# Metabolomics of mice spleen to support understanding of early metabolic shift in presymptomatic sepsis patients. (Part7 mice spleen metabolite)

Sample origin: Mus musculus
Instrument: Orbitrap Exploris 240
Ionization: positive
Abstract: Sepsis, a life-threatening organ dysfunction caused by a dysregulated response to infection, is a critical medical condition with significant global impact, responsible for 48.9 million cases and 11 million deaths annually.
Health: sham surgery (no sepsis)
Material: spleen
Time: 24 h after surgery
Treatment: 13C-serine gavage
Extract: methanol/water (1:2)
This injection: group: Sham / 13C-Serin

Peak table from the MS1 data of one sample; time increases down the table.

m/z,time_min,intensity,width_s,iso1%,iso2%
112.051,4.96,1.7e5,3,-,-
621.173,4.96,1.6e5,3,-,-
178.123,4.96,1.3e5,10,-,-
465.293,4.97,1.6e6,3,83,-
482.236,4.97,7.9e5,3,-,-
697.436,4.97,6.7e5,3,83,-
232.137,4.97,5.8e5,3,-,-
725.946,4.97,3.5e5,3,35,-
74.060,4.97,2.8e5,52,-,-
144.066,4.97,1.9e5,3,-,-
231.134,4.97,1.5e5,3,-,-
483.600,4.97,1.5e5,3,-,-
685.151,4.97,1.5e5,3,-,-
480.293,4.99,1.3e6,3,26,-
484.300,4.99,1.1e6,3,73,-
768.400,4.99,2.3e5,3,-,-
427.233,4.99,1.4e5,3,-,-
86.096,5.00,1.3e6,3,-,-
291.119,5.00,4.7e5,2,-,-
136.076,5.00,4.4e5,3,-,-
260.161,5.00,3.2e5,3,-,-
733.269,5.00,2.5e5,3,76,-
248.653,5.00,2.1e5,3,-,-
222.076,5.00,1.9e5,3,-,-
322.107,5.01,1.4e6,3,-,-
498.256,5.01,7.4e5,3,-,-
263.124,5.01,6.5e5,2,-,-
126.066,5.01,5.2e5,3,-,-
320.182,5.01,3.7e5,3,-,-
70.065,5.01,2.9e5,4,-,-
336.096,5.01,2.4e5,3,-,-
635.581,5.01,2.2e5,3,-,-
628.659,5.01,2.0e5,3,-,-
562.674,5.01,2.0e5,3,-,-
628.803,5.01,1.9e5,3,-,-
733.101,5.01,1.7e5,4,103,-
793.973,5.01,1.7e5,4,-,-
628.516,5.01,1.5e5,3,-,-
157.097,5.02,1.4e6,3,-,-
247.111,5.02,9.2e5,3,-,-
284.101,5.02,4.9e5,3,-,-
147.076,5.02,4.5e5,3,-,-
201.123,5.02,4.2e5,3,-,-
635.380,5.02,3.8e5,3,-,-
340.198,5.02,2.2e5,3,-,-
72.081,5.02,1.9e5,4,-,-
326.183,5.02,1.4e5,3,-,-
635.781,5.02,1.4e5,4,-,-
436.272,5.03,4.3e5,2,-,-
308.150,5.03,2.0e5,3,-,-
514.226,5.04,6.1e5,2,-,-
359.240,5.04,3.5e5,3,-,-
387.272,5.04,3.3e5,3,-,-
307.044,5.05,1.3e6,3,14,8
262.165,5.05,9.4e5,3,15,-
370.209,5.05,5.5e5,3,-,-
138.043,5.05,3.5e5,3,-,-
369.013,5.05,2.8e5,3,-,-
659.377,5.05,2.8e5,3,71,-
140.056,5.05,2.0e5,3,-,-
313.126,5.05,1.7e5,3,-,-
187.108,5.05,1.5e5,3,-,-
460.288,5.05,1.5e5,2,-,-
310.176,5.06,4.0e5,7,13,-
366.698,5.06,2.6e5,3,-,-
412.249,5.06,2.4e5,3,58,-
258.145,5.06,2.1e5,4,-,-
118.086,5.07,9.5e5,14,-,-
201.123,5.07,5.8e5,3,-,-
417.246,5.07,3.2e5,5,20,-
217.118,5.07,2.2e5,3,-,-
492.334,5.07,2.1e5,3,-,-
223.118,5.09,9.6e5,23,10,-
427.266,5.09,4.7e5,3,49,-
345.224,5.09,4.2e5,3,-,-
307.122,5.09,3.4e5,3,-,-
274.176,5.09,3.3e5,4,-,-
272.694,5.09,1.6e5,3,-,-
290.135,5.09,1.4e5,2,-,-
314.091,5.10,8.5e5,3,25,-
630.998,5.10,4.9e5,3,108,-
245.100,5.10,4.1e5,14,-,-
402.271,5.10,3.2e5,3,-,-
627.175,5.10,2.9e5,3,26,-
315.095,5.10,1.6e5,3,-,-
488.235,5.11,4.0e5,3,22,-
269.113,5.11,3.7e5,3,-,-
359.265,5.11,3.3e5,5,-,-
303.166,5.11,1.5e5,3,-,-
306.081,5.12,1.4e6,3,12,-
189.123,5.12,8.9e5,3,-,-
596.267,5.12,5.9e5,3,-,-
435.740,5.12,4.5e5,3,51,-
322.055,5.12,2.8e5,3,-,-
326.182,5.12,2.5e5,3,-,-
331.234,5.12,2.3e5,3,-,-
420.230,5.12,2.0e5,3,-,-
599.971,5.12,1.6e5,3,70,-
332.182,5.13,4.6e5,3,-,-
225.121,5.13,3.0e5,3,-,-
271.075,5.13,2.7e5,4,-,-
546.806,5.13,2.5e5,4,58,-
361.245,5.13,2.0e5,3,-,-
207.080,5.13,2.0e5,3,-,-
246.145,5.14,9.5e5,3,-,-
387.272,5.14,7.8e5,3,-,-
488.972,5.14,3.5e5,3,86,-
484.954,5.14,2.9e5,3,85,-
364.873,5.14,2.1e5,3,55,-
508.313,5.14,1.9e5,3,-,-
352.868,5.14,1.8e5,2,-,-
268.127,5.14,1.7e5,3,-,-
528.799,5.14,1.5e5,3,-,-
151.096,5.15,1.6e6,9,8,-
280.129,5.15,1.1e6,3,14,-
89.060,5.15,6.1e5,9,-,-
296.124,5.15,3.0e5,3,-,-
485.236,5.15,1.9e5,3,-,-
240.134,5.15,1.9e5,3,-,-
239.103,5.15,1.7e5,4,-,-
173.078,5.15,1.6e5,9,-,-
533.293,5.17,5.2e5,3,-,-
258.145,5.17,2.2e5,4,-,-
519.976,5.17,1.9e5,3,92,-
292.169,5.18,5.8e5,2,-,-
467.225,5.18,5.5e5,4,25,-
259.129,5.18,2.0e5,3,-,-
444.593,5.18,1.9e5,3,-,-
298.137,5.19,1.3e6,3,11,-
291.049,5.19,1.1e6,3,11,7
90.055,5.19,7.7e5,3,-,-
567.101,5.19,7.1e5,2,-,-
187.108,5.19,6.4e5,3,-,-
159.028,5.19,5.1e5,3,-,-
114.055,5.19,4.1e5,3,-,-
138.043,5.19,3.9e5,3,-,-
203.103,5.19,2.8e5,3,-,-
314.111,5.19,1.6e5,3,-,-
551.303,5.19,1.6e5,2,-,-
604.349,5.19,1.4e5,3,-,-
253.118,5.20,4.6e5,3,-,-
668.373,5.20,4.4e5,3,-,-
236.128,5.20,3.0e5,9,12,-
243.183,5.20,2.2e5,3,-,-
99.044,5.20,1.9e5,5,-,-
573.648,5.21,7.0e5,3,89,-
430.488,5.21,1.8e5,3,-,-
362.086,5.22,4.6e5,3,-,-
453.754,5.22,3.1e5,2,-,-
555.252,5.22,2.9e5,2,-,-
328.696,5.22,2.4e5,3,-,-
244.191,5.22,2.0e5,2,-,-
262.645,5.22,1.7e5,3,-,-
208.133,5.23,1.1e6,5,13,-
310.140,5.23,8.1e5,3,-,-
331.234,5.23,5.8e5,3,-,-
441.209,5.23,3.9e5,2,-,-
290.135,5.23,2.1e5,3,-,-
177.087,5.23,2.0e5,5,-,-
272.124,5.23,1.8e5,3,-,-
211.105,5.24,1.1e6,3,-,-
289.048,5.24,2.0e5,3,-,-
535.201,5.26,1.1e6,2,-,-
177.102,5.26,8.5e5,3,-,-
456.220,5.26,5.4e5,3,-,-
302.182,5.26,5.4e5,3,-,-
153.041,5.26,5.1e5,3,-,-
153.054,5.26,4.9e5,3,-,-
372.671,5.26,4.6e5,3,32,-
629.325,5.26,4.5e5,3,-,-
365.218,5.26,3.0e5,3,-,-
451.230,5.26,2.8e5,2,-,-
429.188,5.26,2.0e5,3,-,-
335.151,5.27,1.3e6,3,31,-
306.060,5.27,6.8e5,3,-,-
283.129,5.27,5.0e5,3,-,-
669.295,5.27,3.4e5,3,-,-
260.160,5.27,3.1e5,3,-,-
324.192,5.27,3.0e5,3,-,-
135.030,5.27,2.8e5,3,-,-
345.213,5.27,2.5e5,3,-,-
488.259,5.27,2.2e5,3,-,-
110.035,5.27,1.6e5,3,-,-
597.123,5.27,1.5e5,4,-,-
120.066,5.28,7.3e5,3,-,-
241.116,5.28,6.5e5,3,-,-
201.123,5.28,3.3e5,3,-,-
165.031,5.28,2.6e5,8,-,-
283.176,5.29,1.7e6,3,14,-
516.770,5.29,3.5e5,3,52,-
327.190,5.29,3.4e5,3,-,-
348.177,5.29,2.9e5,3,-,-
482.708,5.29,2.9e5,3,-,-
364.742,5.29,2.8e5,3,-,-
260.197,5.29,2.2e5,3,-,-
253.118,5.30,1.2e6,3,-,-
373.701,5.30,3.3e5,3,56,-
346.197,5.30,3.1e5,3,-,-
359.240,5.30,3.1e5,4,17,-
333.192,5.30,2.5e5,3,-,-
